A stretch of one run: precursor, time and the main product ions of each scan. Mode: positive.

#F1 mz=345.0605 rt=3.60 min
strong (>30%): 313.034 330.036 345.060
medium (5-30%): 285.039 314.039 315.013 329.029 331.041
weak (<5%): 301.035 312.027

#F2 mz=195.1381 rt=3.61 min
strong (>30%): 67.055 81.070 93.070 95.086 107.086 118.925 133.101 135.117 166.995
medium (5-30%): 79.055 90.948 91.055 149.132 185.006

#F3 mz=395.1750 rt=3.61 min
strong (>30%): 98.097 311.117
medium (5-30%): 182.154
weak (<5%): 99.100 312.120

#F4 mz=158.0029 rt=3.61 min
strong (>30%): 106.992 125.003
medium (5-30%): 55.935 78.997 90.948 97.008 115.964 117.960 128.951 135.945 146.961
weak (<5%): 74.938 107.951 153.956

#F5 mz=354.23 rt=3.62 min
strong (>30%): 126.128 354.231
medium (5-30%): 67.055 72.060 77.048 83.086 96.091 163.112 177.886 189.108 294.242 335.206 336.211

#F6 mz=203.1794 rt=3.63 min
strong (>30%): 147.117 203.179
medium (5-30%): 81.070 84.960 93.070 95.086 105.070 107.086 109.101 119.086 121.101 133.101 161.132 180.983

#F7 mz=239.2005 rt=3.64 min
strong (>30%): 81.070 95.086 107.086 109.101 119.085 121.101 123.117 147.117 163.148 177.164 203.179
medium (5-30%): 105.070 133.101 161.132

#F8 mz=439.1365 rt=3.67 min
strong (>30%): 439.135
weak (<5%): 159.021 187.148

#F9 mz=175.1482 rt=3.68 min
strong (>30%): 119.086 133.101 175.148
medium (5-30%): 69.070 81.070 91.055 93.070 95.086 105.070 106.992 107.086 125.002 147.117
weak (<5%): 134.956

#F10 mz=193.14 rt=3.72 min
strong (>30%): 119.049
medium (5-30%): 100.076 120.052 193.142
weak (<5%): 72.045

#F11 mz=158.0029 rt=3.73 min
strong (>30%): 106.992 125.003
medium (5-30%): 55.935 78.998 97.008 115.964 117.960 128.951 135.945 146.961
weak (<5%): 74.938 90.948 107.951 114.972

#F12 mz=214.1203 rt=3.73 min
strong (>30%): 88.076
medium (5-30%): 55.935 66.017 72.938 106.852 109.109 141.000 157.102 171.116 172.913 172.989 183.913 208.882 214.120

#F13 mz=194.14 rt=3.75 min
strong (>30%): 119.049 120.053
medium (5-30%): 100.076 121.055
weak (<5%): 72.045 101.079

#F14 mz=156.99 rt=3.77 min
strong (>30%): 97.008 106.992 115.964 125.003
medium (5-30%): 74.938 78.998 92.948 126.955 133.975
weak (<5%): 53.940 63.980

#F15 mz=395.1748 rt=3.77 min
strong (>30%): 98.097 311.117
medium (5-30%): 182.153
weak (<5%): 57.070 312.118 395.179

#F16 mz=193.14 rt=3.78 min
strong (>30%): 119.049
medium (5-30%): 100.076 120.052 193.141
weak (<5%): 72.045 135.117

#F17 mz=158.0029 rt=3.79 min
strong (>30%): 106.992 125.003
medium (5-30%): 55.935 74.938 78.997 97.008 115.964 117.960 128.951 135.945 146.961
weak (<5%): 90.948 107.951 153.956

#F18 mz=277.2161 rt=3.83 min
strong (>30%): 55.019 55.055 67.055 79.055 81.070 93.070 95.086 107.086 111.081 119.086 121.101 133.101 135.117 277.216

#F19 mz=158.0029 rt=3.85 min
strong (>30%): 106.992 125.003
medium (5-30%): 55.935 78.998 97.008 115.964 117.960 128.951 135.945 146.961
weak (<5%): 74.938 90.948 107.951 129.070

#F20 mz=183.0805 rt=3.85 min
strong (>30%): 155.085 183.080
medium (5-30%): 55.019 153.070 156.089 165.070
weak (<5%): 141.070 154.077 166.073

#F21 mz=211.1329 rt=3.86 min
strong (>30%): 81.034 81.070 83.050 83.086 95.050
medium (5-30%): 55.055 67.055 79.055 91.055 93.070 105.070 119.086 157.101 193.122

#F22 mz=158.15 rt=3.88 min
strong (>30%): 102.092 106.992 125.003 158.154
medium (5-30%): 55.935 57.071 78.998 97.008 117.960 128.951 135.945 146.961
weak (<5%): 90.948 107.951

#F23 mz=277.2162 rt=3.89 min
strong (>30%): 55.019 67.055 79.055 81.070 83.086 93.070 95.086 107.086 111.081 121.101 133.101 135.117 149.132 277.216

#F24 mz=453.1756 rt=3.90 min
strong (>30%): 149.023 155.070 193.049 237.076
medium (5-30%): 55.055 63.994 83.050 111.044 127.075 156.073 194.053 255.086 281.102
weak (<5%): 409.149

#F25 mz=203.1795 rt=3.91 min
strong (>30%): 95.086 105.070 107.086 109.101 119.086 133.101 147.117 203.179
medium (5-30%): 81.070 84.960 93.070 121.101 161.132 175.148

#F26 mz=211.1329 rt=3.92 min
strong (>30%): 81.034 81.070 83.050 83.086 95.050
medium (5-30%): 55.055 67.055 79.055 91.055 95.086 105.070 119.086 157.101 193.122

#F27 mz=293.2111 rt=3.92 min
strong (>30%): 81.070 95.050 163.112 293.211
medium (5-30%): 55.055 67.055 79.055 83.086 93.070 95.086 107.086 121.101 149.096 151.112

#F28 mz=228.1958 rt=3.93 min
strong (>30%): 67.055 81.070 83.086 95.086 109.101
medium (5-30%): 55.055 69.070 93.070 97.102 107.086 119.085 133.101 142.950 175.148

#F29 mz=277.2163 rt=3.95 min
strong (>30%): 67.055 81.070 93.070 95.086 107.086 121.101 135.117 277.216
medium (5-30%): 69.070 79.055 109.101 133.101 145.101 149.132

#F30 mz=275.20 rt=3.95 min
strong (>30%): 79.055 81.070 91.055 105.070 107.086 119.086 133.101 145.101 147.117 275.200
medium (5-30%): 69.070 95.086 131.085 159.117

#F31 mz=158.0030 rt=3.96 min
strong (>30%): 106.992 125.003
medium (5-30%): 55.935 78.998 97.008 102.092 115.964 117.960 128.951 135.945 146.961
weak (<5%): 74.938 90.948 95.049

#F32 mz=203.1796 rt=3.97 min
strong (>30%): 95.086 109.101 133.101 147.117 203.179
medium (5-30%): 81.070 84.960 93.070 105.070 107.086 119.086 121.101 161.132 175.148

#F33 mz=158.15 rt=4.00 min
strong (>30%): 106.992 125.003
medium (5-30%): 55.935 78.997 90.948 97.008 102.092 117.960 128.951 135.945 146.961 158.154
weak (<5%): 107.951 153.956

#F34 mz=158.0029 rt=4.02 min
strong (>30%): 106.992 125.003
medium (5-30%): 55.935 74.938 78.998 97.008 102.092 115.964 117.960 128.951 135.945 146.961
weak (<5%): 90.948 107.951

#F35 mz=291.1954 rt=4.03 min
strong (>30%): 79.055 81.070 93.070 107.086 109.065 117.070 119.086 131.086 135.080 145.101 147.080
medium (5-30%): 55.055 67.055 105.070

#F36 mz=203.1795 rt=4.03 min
strong (>30%): 84.960 95.086 119.086 147.117 203.179
medium (5-30%): 81.070 93.070 105.070 107.086 109.101 121.101 133.101 161.132 162.973

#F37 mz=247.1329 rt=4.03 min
strong (>30%): 169.101 183.117 211.112
medium (5-30%): 171.080 187.112 212.115 224.926 229.122 247.133
weak (<5%): 161.096 186.928 189.090 193.101 196.088

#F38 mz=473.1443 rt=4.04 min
strong (>30%): 149.023 193.049 341.065 359.076 385.092
medium (5-30%): 63.917 175.039 342.068 386.095 429.117 430.124 473.143
weak (<5%): 150.026 360.079

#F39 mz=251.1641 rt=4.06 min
strong (>30%): 55.055 95.086 97.102 107.086 109.101 111.044 121.101 123.081 177.164 187.148 205.158
medium (5-30%): 125.060 135.081 145.101

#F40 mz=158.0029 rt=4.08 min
strong (>30%): 106.992 125.003
medium (5-30%): 55.935 74.938 78.997 97.008 102.092 115.964 117.960 128.951 135.945 146.961
weak (<5%): 90.948 107.951

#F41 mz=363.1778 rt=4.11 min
strong (>30%): 363.177
weak (<5%): 79.022 81.070 99.993 120.125 121.100 129.172 164.947

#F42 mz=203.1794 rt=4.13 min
strong (>30%): 84.960 95.086 109.101 147.117 203.179
medium (5-30%): 81.070 93.070 105.070 107.086 119.086 121.101 133.101 161.132 175.148

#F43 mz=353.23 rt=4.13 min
strong (>30%): 353.230
medium (5-30%): 335.185
weak (<5%): 67.055 93.070 95.086 107.086 189.005 253.126 346.763

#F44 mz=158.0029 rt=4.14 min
strong (>30%): 106.992 125.003
medium (5-30%): 55.935 74.938 78.997 97.008 102.092 115.964 117.960 128.951 135.945 146.961
weak (<5%): 90.948 107.951

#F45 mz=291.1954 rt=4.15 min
strong (>30%): 55.055 67.055 79.055 81.070 83.086 91.055 93.070 97.102 107.086 119.086 131.086 145.101 147.080 273.186

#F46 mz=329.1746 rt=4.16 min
strong (>30%): 93.070 107.086 135.080 163.075 181.086 283.168
medium (5-30%): 85.065 95.086 189.091 215.107 255.174 265.159 311.164 329.173

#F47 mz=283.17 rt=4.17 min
strong (>30%): 237.163
medium (5-30%): 85.065 169.101 181.101 195.117 197.132 209.132 213.091 222.140 223.148 231.899 238.167 265.159 283.170

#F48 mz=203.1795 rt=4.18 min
strong (>30%): 84.960 95.086 109.101 147.117 203.179
medium (5-30%): 81.070 105.070 107.086 119.086 121.101 133.065 133.101 161.132 175.148

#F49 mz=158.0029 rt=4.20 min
strong (>30%): 106.992 125.003
medium (5-30%): 55.935 74.938 78.998 97.008 115.964 117.960 128.951 135.945
weak (<5%): 76.933 90.948 102.092 146.961

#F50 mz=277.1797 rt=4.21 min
strong (>30%): 137.060
medium (5-30%): 67.055 69.070 79.055 81.070 93.070 95.086 107.086 109.065 111.044 121.101 135.117 138.063 147.117

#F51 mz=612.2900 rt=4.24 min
strong (>30%): 317.136
medium (5-30%): 318.139

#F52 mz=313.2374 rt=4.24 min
strong (>30%): 67.055 69.071 81.070 93.070 95.086 97.102 107.086 109.101 119.086 121.101 135.117 137.096 139.112
medium (5-30%): 79.055

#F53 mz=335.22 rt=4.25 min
strong (>30%): 335.218
medium (5-30%): 317.198
weak (<5%): 56.907 70.069 74.874 95.086 107.086 119.086 135.080 137.059 149.024 176.822 254.790

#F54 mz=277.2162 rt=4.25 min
strong (>30%): 67.055 69.070 79.055 81.070 93.070 95.086 107.086 109.101 119.086 121.101 135.117 137.060 149.133 277.217

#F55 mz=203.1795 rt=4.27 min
strong (>30%): 81.070 84.960 95.086 105.070 107.086 109.101 119.086 133.101 147.117 161.133 203.179
medium (5-30%): 93.070 121.101 175.148

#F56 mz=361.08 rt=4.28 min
strong (>30%): 329.061 345.056
medium (5-30%): 286.041 300.058 314.037 316.053 328.055 330.031 330.065 331.034 344.050 346.058 361.081
weak (<5%): 315.039

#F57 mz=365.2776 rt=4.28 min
strong (>30%): 126.053 240.232 262.214 307.272
medium (5-30%): 308.275 365.277
weak (<5%): 241.235

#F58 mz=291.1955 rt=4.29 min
strong (>30%): 67.055 79.055 81.070 93.070 105.070 107.086 109.065 117.070 119.086 135.080 145.101 147.080
medium (5-30%): 95.086 131.085

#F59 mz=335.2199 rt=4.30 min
strong (>30%): 335.219
medium (5-30%): 79.055 81.071 93.895 95.086 135.080

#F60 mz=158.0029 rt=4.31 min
strong (>30%): 106.992 125.003
medium (5-30%): 55.935 74.938 78.998 97.008 115.964 117.960 128.951 135.945 146.961
weak (<5%): 76.934 102.092 107.951

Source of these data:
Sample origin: Euphorbiaceae
Instrument: Q-Exactive Plus
Preparation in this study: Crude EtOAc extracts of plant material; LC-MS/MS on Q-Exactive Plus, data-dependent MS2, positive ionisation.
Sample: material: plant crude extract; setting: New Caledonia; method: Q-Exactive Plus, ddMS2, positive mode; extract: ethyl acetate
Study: New Caledonian Euphorbiaceae part2
